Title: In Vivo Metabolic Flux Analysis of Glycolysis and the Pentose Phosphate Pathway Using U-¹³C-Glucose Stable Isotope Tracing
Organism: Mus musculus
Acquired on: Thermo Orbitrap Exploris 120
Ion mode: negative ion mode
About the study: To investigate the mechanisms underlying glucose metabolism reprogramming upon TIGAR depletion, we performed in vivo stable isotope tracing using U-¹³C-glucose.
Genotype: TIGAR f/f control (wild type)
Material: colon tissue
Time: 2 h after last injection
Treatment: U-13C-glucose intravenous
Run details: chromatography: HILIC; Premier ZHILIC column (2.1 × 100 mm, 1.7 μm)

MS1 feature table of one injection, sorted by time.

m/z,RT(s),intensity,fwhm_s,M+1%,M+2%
295.9632,304,3.6e5,3,-,-
938.1160,304,3.2e5,2,48,-
147.0299,304,8.1e5,2,9,-
171.0064,304,6.5e5,2,-,-
203.0866,304,5.6e5,3,-,-
131.0350,304,4.2e5,2,-,-
201.0710,304,3.8e5,4,22,11
140.0119,304,1.5e6,1,-,-
136.8917,304,1.3e6,5,-,-
329.9895,304,7.8e5,4,-,-
114.9493,304,6.3e5,5,-,-
132.9002,304,2.7e5,12,-,-
89.0244,305,1.4e6,2,-,-
112.0517,305,1.1e6,1,-,-
288.1201,305,8.5e5,3,-,-
101.0244,305,4.5e5,2,-,-
289.1235,305,3.1e5,2,-,-
145.0143,305,2.5e5,2,-,-
324.0937,305,1.4e6,2,13,3
118.9269,305,4.0e5,2,-,-
162.8934,305,3.4e5,17,-,-
238.8701,306,5.5e5,8,-,-
228.9446,306,2.9e5,2,-,-
117.9287,306,1.6e6,6,-,-
114.9341,306,7.3e5,9,-,-
272.8832,306,5.2e5,8,-,-
239.8715,306,2.8e5,8,-,-
89.0244,306,1.2e6,2,-,-
192.9114,306,5.6e5,2,-,-
199.8510,306,4.8e5,4,-,-
168.9894,306,4.3e5,3,-,-
112.0517,307,1.1e6,3,-,-
191.9838,307,8.4e5,2,-,-
304.9791,307,3.2e5,7,-,-
236.9712,307,2.0e6,7,-,-
159.9392,307,3.5e5,1,-,-
141.0170,308,1.4e6,2,-,-
238.9688,308,3.2e5,31,-,-
211.9292,308,2.6e5,5,-,-
168.9893,308,4.8e5,2,-,-
118.9269,308,4.0e5,2,-,-
141.0169,308,1.3e6,2,-,-
295.8312,308,2.5e5,6,-,-
136.8917,309,9.8e5,5,-,-
190.9860,309,3.3e5,21,-,-
294.8311,309,8.2e5,6,-,-
118.9269,309,3.5e5,4,-,-
134.0472,310,3.0e5,1,-,-
236.8704,310,2.9e5,7,-,-
340.7960,310,3.7e5,7,-,-
117.9287,311,1.4e6,2,-,-
338.7953,311,2.8e5,6,-,-
199.8510,311,6.0e5,3,-,-
176.8953,311,4.8e5,4,-,-
99.9257,311,4.3e5,2,-,-
162.8934,311,2.9e5,7,-,-
159.9392,311,5.7e5,5,-,-
191.0197,312,1.0e6,1,-,-
334.0715,312,3.6e5,2,-,-
383.9782,312,2.6e5,3,-,-
328.0585,312,1.2e6,4,-,-
147.0298,312,4.9e5,2,-,-
692.0603,312,3.7e5,2,-,-
304.9970,312,3.1e5,4,-,-
726.9958,312,2.5e5,1,58,-
691.0619,312,2.5e5,3,-,-
307.9803,312,2.0e6,4,10,-
323.9964,312,1.1e6,4,-,-
111.0088,312,1.0e6,1,-,-
286.9865,312,8.4e5,5,-,-
195.0510,312,7.1e5,2,-,-
725.9978,312,2.7e5,3,-,-
404.0074,312,1.5e6,4,18,-
635.1425,312,1.1e6,3,33,23
232.9536,312,5.5e5,4,-,-
254.0783,313,2.5e6,3,-,-
670.0781,313,2.3e6,3,44,15
669.0801,313,1.6e6,3,-,-
87.0087,313,1.4e6,4,-,-
326.9906,313,1.1e6,4,-,-
143.0462,313,1.0e6,3,-,-
160.0074,313,9.6e5,3,-,-
613.1601,313,8.5e5,2,35,18
344.0323,313,5.1e5,4,-,-
651.1166,313,3.9e5,2,46,-
234.9491,313,2.7e5,4,-,-
307.0747,313,1.6e6,3,-,-
111.0088,313,1.2e6,1,-,-
177.0339,313,8.1e5,3,-,-
201.0710,313,6.6e5,4,18,22
310.0793,313,5.9e5,2,31,-
210.0884,313,5.8e5,3,-,-
179.0462,313,3.7e5,3,-,-
76.5195,313,3.3e5,2,-,-
574.1558,313,2.9e5,3,-,-
413.0807,313,2.5e5,3,-,-
73.0295,313,2.5e5,8,-,-
202.0788,313,1.9e6,4,-,-
363.9916,313,1.2e6,4,12,19
128.0353,313,1.1e6,2,12,6
203.0866,313,1.0e6,4,-,-
133.0143,313,6.0e5,4,-,-
92.0345,313,3.2e5,25,-,-
275.0991,313,2.6e5,2,-,-
656.1505,313,8.1e5,2,52,52
255.0816,313,4.9e5,2,-,-
111.0088,314,1.3e6,1,-,-
134.0471,314,7.3e5,2,-,-
168.9894,314,5.2e5,21,-,-
290.0341,314,3.9e5,4,-,-
89.0244,314,1.5e6,15,-,-
349.0658,314,1.2e6,3,-,-
129.0194,314,9.3e5,4,15,-
307.9980,314,3.9e5,4,-,-
203.0822,314,3.2e5,4,-,-
112.0121,314,2.7e5,3,-,-
318.0766,314,1.4e6,2,17,-
112.0517,314,1.3e6,19,-,-
366.9973,314,1.1e6,4,13,-
85.0295,314,1.0e6,2,-,-
351.0725,314,8.8e5,3,32,-
350.0692,314,8.1e5,3,-,-
614.1352,314,7.0e5,2,37,23
710.0571,314,5.7e5,3,49,-
450.9979,314,5.5e5,2,43,-
72.5715,314,5.4e5,2,-,-
538.0828,314,3.1e5,2,-,-
709.0593,314,3.1e5,3,-,-
99.0451,314,2.7e5,2,-,-
111.0088,314,1.0e6,1,-,-
443.9866,314,9.9e5,3,19,-
161.0455,314,9.7e5,2,-,-
675.1215,314,6.6e5,3,25,-
347.0528,314,6.5e5,3,-,-
448.9915,314,5.8e5,3,-,-
298.0238,314,2.9e5,7,-,-
418.0018,315,7.8e5,3,16,-
449.9945,315,4.5e5,2,-,-
462.9943,315,5.9e5,3,-,-
523.9583,315,4.9e5,2,30,-
428.0588,315,4.7e5,3,-,-
260.9708,315,2.9e5,2,-,-
214.8593,316,1.5e6,6,-,-
272.8832,316,6.6e5,2,-,-
199.8510,316,6.4e5,2,-,-
192.9114,316,5.0e5,3,-,-
461.9967,316,3.8e5,3,-,-
218.8519,316,7.7e5,5,8,-
245.9711,316,3.5e5,2,-,-
179.0561,316,7.4e5,22,-,-
304.9791,316,2.8e5,3,-,-
234.8722,316,2.7e5,3,-,-
197.8948,316,3.8e5,1,-,-
304.0787,316,3.7e5,5,-,-
237.8712,316,2.7e5,3,-,-
118.9269,316,2.6e5,2,-,-
403.5556,317,2.1e6,3,34,-
78.9590,317,2.0e6,1,-,-
110.9852,317,4.9e5,1,-,-
969.1852,317,3.1e5,4,53,-
235.9791,317,2.5e5,5,-,-
808.1187,317,6.0e5,3,31,-
179.8844,317,1.6e6,1,-,-
665.1119,317,4.5e5,3,61,78
719.0195,317,4.2e5,2,36,-
404.5592,317,2.9e5,2,-,-
545.0706,318,7.2e5,3,19,13
73.5673,318,3.7e5,2,-,-
762.0269,318,3.2e5,2,49,-
208.9160,318,1.3e6,1,-,-
134.0472,318,8.2e5,9,8,-
544.0673,318,5.7e5,3,-,-
71.0138,318,4.2e5,5,-,-
148.0525,318,3.7e5,1,-,-
227.9240,318,3.3e5,2,-,-
943.0046,318,4.2e5,2,42,-
652.0464,318,3.0e5,2,-,-
130.0408,318,2.7e5,2,-,-
100.9336,319,2.1e6,1,-,-
310.8359,319,1.3e6,5,-,-
165.9599,319,8.7e5,2,-,-
222.9778,319,4.9e5,2,-,-
796.0767,319,4.6e5,2,31,-
286.8934,319,3.6e5,5,-,-
313.9583,319,2.7e5,2,-,-
176.8899,319,1.6e6,3,-,-
264.9340,319,1.4e6,2,-,-
866.0744,319,4.5e5,2,79,-
865.0747,319,4.4e5,2,-,-
198.8933,319,2.6e6,3,-,-
227.9605,319,1.6e6,1,-,-
184.9709,319,1.2e6,1,-,-
270.8773,319,1.1e6,5,-,-
282.9446,319,9.5e5,3,-,-
180.8827,319,8.9e5,3,-,-
218.0670,319,6.5e5,2,-,-
225.0617,319,6.1e5,3,-,-
188.9626,319,5.9e5,3,-,-
181.9001,319,3.3e5,3,-,-
247.9766,319,2.6e5,2,-,-
280.0205,319,2.5e5,1,-,-
208.9161,319,1.8e6,2,-,-
195.0510,319,9.0e5,3,-,-
265.1480,319,5.9e5,4,-,-
166.9603,319,5.8e5,2,-,-
315.0810,319,5.8e5,2,-,-
809.1553,319,4.7e5,2,66,45
228.9639,319,4.6e5,1,-,-
165.0405,319,4.1e5,3,-,-
134.0176,319,2.9e5,3,-,-
229.9674,319,2.6e5,2,-,-
175.0248,319,2.6e5,4,-,-
349.0187,320,1.7e6,2,-,-
350.0165,320,1.5e6,2,37,27
139.9809,320,1.5e6,2,-,-
104.0628,320,1.2e6,2,-,-
382.8698,320,1.1e6,2,-,-
181.9763,320,1.1e6,2,-,-
201.9814,320,1.1e6,2,19,15
262.9846,320,1.1e6,3,30,-
261.9867,320,1.0e6,3,-,-
446.1417,320,8.9e5,3,-,-
243.9763,320,8.7e5,3,28,-
215.9605,320,8.2e5,2,-,-
350.0224,320,7.9e5,2,-,-
290.0341,320,7.3e5,3,-,-
314.9561,320,6.9e5,2,-,-
131.0454,320,6.8e5,1,-,-
173.0092,320,6.2e5,4,-,-
263.9822,320,5.3e5,3,-,-
86.9543,320,5.1e5,2,-,-
351.0256,320,5.0e5,2,-,-
287.9943,320,4.9e5,5,-,-
102.9320,320,4.4e5,1,-,-
168.0278,320,3.8e5,3,-,-
316.0843,320,3.3e5,2,-,-
353.0207,320,3.1e5,2,-,-
116.9209,320,3.0e5,5,-,-
305.0450,320,2.9e5,3,-,-
200.0565,320,2.7e5,1,-,-
138.9493,320,2.7e5,2,-,-
137.9653,320,2.6e5,2,-,-
288.0586,320,2.6e5,2,-,-
184.9709,320,2.2e6,1,23,12
99.9257,320,1.7e6,4,-,-
102.9493,320,1.5e6,2,-,-
351.0142,320,8.6e5,2,-,-
98.9392,320,7.3e5,2,-,-
246.9712,320,6.7e5,2,-,-
314.0189,320,5.5e5,4,-,-
98.0248,320,4.9e5,2,-,-
777.2071,320,3.8e5,3,-,-
140.9843,320,3.7e5,2,-,-
426.9869,320,3.3e5,2,-,-
225.9812,320,3.0e5,2,-,-
182.9796,320,2.6e5,2,-,-
156.9599,320,2.5e5,2,-,-
88.0404,320,1.4e6,1,-,-
201.0710,320,1.4e6,3,-,-
580.1219,320,1.2e6,2,21,-
476.0109,320,5.9e5,2,-,-
936.1470,320,5.2e5,2,-,-
241.0119,320,4.9e5,3,-,-
442.0732,320,4.2e5,2,40,-
279.0583,320,3.9e5,2,-,-
244.9739,320,3.5e5,2,-,-
400.9176,320,3.1e5,2,-,-
458.0474,320,3.1e5,1,-,-
477.0083,320,1.2e6,2,30,-
585.0394,320,5.0e5,2,-,-
407.0126,320,4.5e5,2,-,-
193.9078,320,3.6e5,3,-,-
541.1177,320,3.1e5,3,-,-
827.9863,320,2.5e5,2,-,-
203.0867,321,2.3e6,3,-,-
133.0143,321,1.4e6,5,-,-
335.0033,321,6.2e5,3,-,-
134.0366,321,5.4e5,2,-,-
78.9582,321,5.4e5,3,-,-
620.1013,321,4.7e5,3,-,-
751.0546,321,3.5e5,1,-,-
156.9446,321,3.0e5,14,-,-
750.0560,321,2.8e5,2,-,-
398.9611,321,2.5e5,5,-,-
133.0336,321,1.8e6,2,-,-
569.0653,321,1.2e6,2,-,-
159.9393,321,6.6e5,10,-,-
843.1105,321,5.8e5,1,-,-
878.0465,321,5.3e5,2,32,-
450.9409,321,4.1e5,2,-,-
115.0037,321,1.2e6,4,-,-
336.0010,321,8.0e5,3,-,-
336.9422,321,6.0e5,3,-,-
93.2414,321,4.7e5,2,-,-
715.9935,321,4.4e5,2,-,-
75.0088,321,3.9e5,4,-,-
737.0398,321,3.7e5,1,-,-
472.8885,321,3.7e5,2,-,-
184.9547,321,3.0e5,2,-,-
354.9525,321,2.6e5,2,-,-
143.9758,322,1.5e6,1,-,-
461.9953,322,4.6e5,2,-,-
311.8360,322,3.9e5,2,-,-
336.9986,322,2.9e5,1,-,-
736.0404,322,2.7e5,1,-,-
133.0336,322,2.3e6,2,-,-
462.9928,322,8.8e5,2,-,-
89.0437,322,4.5e5,4,-,-
114.0197,322,3.2e5,3,-,-
135.0402,322,3.1e5,2,-,-
247.9711,322,1.9e6,5,25,38
134.0370,322,1.0e6,3,-,-
114.9493,322,7.0e5,17,-,-
322.9887,322,4.0e5,2,-,-
307.1147,322,3.7e5,4,-,-
321.9909,322,3.5e5,3,-,-
428.0576,322,3.3e5,2,42,-
366.8650,322,3.1e5,5,-,-
125.9653,322,2.3e6,2,16,-
143.9758,322,2.2e6,2,18,-
231.9555,322,1.0e6,3,21,-
321.9853,322,8.5e5,2,-,-
228.9446,322,7.6e5,5,-,-
320.9875,322,6.5e5,3,-,-
325.9909,322,5.1e5,4,-,-
244.9395,322,2.8e5,3,-,-
115.9207,323,2.4e6,5,-,-
84.9387,323,7.9e5,2,-,-
272.8832,323,7.8e5,11,-,-
101.9338,323,6.0e5,3,-,-
71.0138,323,3.6e5,2,-,-
135.0403,323,3.3e5,1,-,-
144.9760,323,2.9e5,2,-,-
330.9876,323,2.8e5,2,-,-
126.9654,323,2.7e5,2,-,-
249.9665,323,8.4e5,5,21,-
261.0728,323,6.3e5,2,15,-
360.9981,323,3.7e5,2,-,-
178.8843,323,2.0e6,1,-,-
192.9114,323,5.1e5,3,-,-
134.0472,324,4.1e5,7,-,-
162.8934,324,2.9e5,11,-,-
195.9058,324,1.3e6,3,-,-
199.8510,324,8.4e5,4,-,-
236.9528,324,4.0e5,11,-,-
176.8953,325,4.7e5,6,-,-
242.8728,325,3.5e5,10,-,-
236.9712,325,1.3e6,3,-,-
124.0074,325,8.2e5,1,-,-
100.9336,325,8.5e5,3,-,-
78.9590,325,7.2e5,3,-,-
224.0234,326,1.2e6,2,23,9
117.9287,326,1.3e6,5,-,-
124.0074,326,9.7e5,2,-,-
188.0564,326,4.1e5,1,-,-
420.9594,326,3.5e5,2,-,-
500.9311,326,2.8e5,2,25,-
328.0454,327,2.8e5,3,-,-
287.9817,327,1.0e6,2,18,11
174.0407,327,3.8e5,1,-,-
439.9669,327,3.6e5,3,-,-
647.0644,327,3.4e5,2,23,11
326.0387,327,3.3e5,3,-,-
345.0104,327,3.3e5,2,-,-
253.0500,327,2.6e5,2,14,-
118.9269,328,3.7e5,6,-,-
239.8715,328,3.5e5,10,-,-
114.0196,328,2.8e5,1,-,-
201.0255,328,5.2e5,3,-,-
117.9287,328,1.5e6,2,10,-
175.0441,328,1.1e6,1,15,10
130.0510,328,9.3e5,1,-,-
114.0197,329,1.2e6,1,14,6
156.0302,329,4.5e5,1,12,-
114.9341,329,7.8e5,8,-,-
236.8705,329,3.3e5,11,-,-
78.9590,329,3.2e5,3,-,-
238.9688,329,2.8e5,21,-,-
88.0404,329,1.3e6,2,-,-
130.0510,329,1.2e6,2,10,9
274.9662,329,7.1e5,2,-,-
238.8701,329,6.1e5,10,-,-
271.9716,329,4.3e5,2,12,14
115.0037,329,4.2e5,3,-,-
211.9657,329,4.0e5,2,11,-
177.0508,329,3.7e5,2,-,-
100.9336,329,5.8e5,2,-,-
156.0303,329,4.7e5,2,12,-
276.9765,329,2.7e5,2,-,-
337.7965,330,3.9e5,10,-,-
160.0615,330,4.9e5,3,-,-
135.8948,330,4.0e5,8,-,-
334.7975,330,3.1e5,9,20,-
235.9789,330,2.9e5,21,-,-
192.9114,330,5.6e5,6,-,-
234.8722,330,5.0e5,10,-,-
117.9287,330,1.4e6,2,-,-
340.7960,330,6.0e5,9,-,-
118.9269,330,4.0e5,3,-,-
134.0472,330,3.5e5,1,-,-
